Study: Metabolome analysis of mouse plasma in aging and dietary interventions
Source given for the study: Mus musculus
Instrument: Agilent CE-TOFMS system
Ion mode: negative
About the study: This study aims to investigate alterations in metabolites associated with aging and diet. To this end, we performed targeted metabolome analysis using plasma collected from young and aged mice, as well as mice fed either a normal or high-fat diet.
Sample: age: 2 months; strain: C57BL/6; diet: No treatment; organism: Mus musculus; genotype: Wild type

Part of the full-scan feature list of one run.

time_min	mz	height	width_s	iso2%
13.62	118.248	2.2e3	9	-
13.62	181.063	1.8e3	9	-
13.62	77.022	1.6e3	5	-
13.63	91.028	3.3e3	14	-
13.63	135.032	3.1e3	19	-
13.64	120.228	5.9e3	3	-
13.65	121.290	2.1e3	7	-
13.65	61.303	2.0e3	7	-
13.68	92.727	1.3e3	6	-
13.69	60.147	7.2e3	4	-
13.69	92.314	3.6e3	7	-
13.69	118.469	1.8e3	5	-
13.71	58.873	4.0e3	5	-
13.71	65.998	1.3e3	7	-
13.72	120.753	2.8e3	5	-
13.72	120.893	2.6e3	5	-
13.72	118.096	1.9e3	10	-
13.72	118.009	1.8e3	6	-
13.72	117.940	1.3e3	3	-
13.73	58.766	4.1e3	9	-
13.73	61.559	1.6e3	6	-
13.73	106.021	1.5e3	7	-
13.74	121.559	1.8e3	7	-
13.75	60.677	3.2e3	5	-
13.75	137.043	1.8e3	13	-
13.75	61.837	1.3e3	3	-
13.78	152.063	1.6e3	7	-
13.79	61.262	2.1e3	7	-
13.79	118.926	1.7e3	9	-
13.79	121.881	1.4e3	5	-
13.82	121.174	2.4e3	9	-
13.82	137.047	1.9e3	16	-
13.83	58.918	4.1e3	5	-
13.84	92.727	1.3e3	11	-
13.85	58.971	4.4e3	7	-
13.85	60.600	3.7e3	3	-
13.85	120.766	2.8e3	5	-
13.86	61.089	2.9e3	7	-
13.86	294.981	2.1e3	25	-
13.86	77.022	1.4e3	7	-
13.86	62.075	1.4e3	5	-
13.87	120.172	7.0e3	19	-
13.87	119.936	6.6e3	9	-
13.88	58.528	2.5e3	7	-
13.88	118.964	1.7e3	5	-
13.89	194.988	3.0e3	13	-
13.89	124.030	1.7e3	7	-
13.89	121.611	1.6e3	10	-
13.91	60.184	6.5e3	11	-
13.91	106.021	1.6e3	6	-
13.92	120.465	4.1e3	8	-
13.92	121.181	2.4e3	5	-
13.93	150.047	1.8e3	132	-
13.93	61.910	1.4e3	11	-
13.94	60.926	2.5e3	14	-
13.95	75.982	1.7e3	6	-
13.96	118.109	1.8e3	9	-
13.97	121.354	1.9e3	9	-
13.97	153.020	1.5e3	11	-
13.97	61.837	1.4e3	7	-
13.98	120.868	2.6e3	7	-
13.98	106.024	2.0e3	18	-
13.98	92.581	1.6e3	8	-
13.99	118.767	1.6e3	11	-
14.01	92.224	4.2e3	22	-
14.01	58.882	4.1e3	7	-
14.01	118.273	2.0e3	5	-
14.01	61.645	1.6e3	8	-
14.02	118.678	1.7e3	4	-
14.02	66.000	1.4e3	48	-
14.03	682.021	1.4e3	8	-
14.04	120.459	4.1e3	7	-
14.04	121.175	2.5e3	6	-
14.05	92.290	3.6e3	6	-
14.05	122.036	2.7e3	4	-
14.06	194.988	3.4e3	9	-
14.06	61.426	1.8e3	3	-
14.06	61.673	1.6e3	5	-
14.07	60.292	5.3e3	6	-
14.08	60.636	3.4e3	6	-
14.08	121.893	1.3e3	6	-
14.11	72.993	1.3e3	11	-
14.12	120.172	7.0e3	9	-
14.12	60.166	6.9e3	31	-
14.12	58.941	4.6e3	6	-
14.12	121.277	2.1e3	5	-
14.12	118.286	2.1e3	5	-
14.12	118.577	1.9e3	6	-
14.12	61.919	1.3e3	7	-
14.13	61.294	2.1e3	9	-
14.13	121.559	1.7e3	7	-
14.13	62.089	1.4e3	7	-
14.14	120.957	2.3e3	7	-
14.14	152.059	1.7e3	21	-
14.15	60.332	5.1e3	5	-
14.15	60.468	4.3e3	8	-
14.15	61.116	2.7e3	12	-
14.15	61.244	2.2e3	6	-
14.16	60.184	6.7e3	9	-
14.16	61.499	1.9e3	5	-
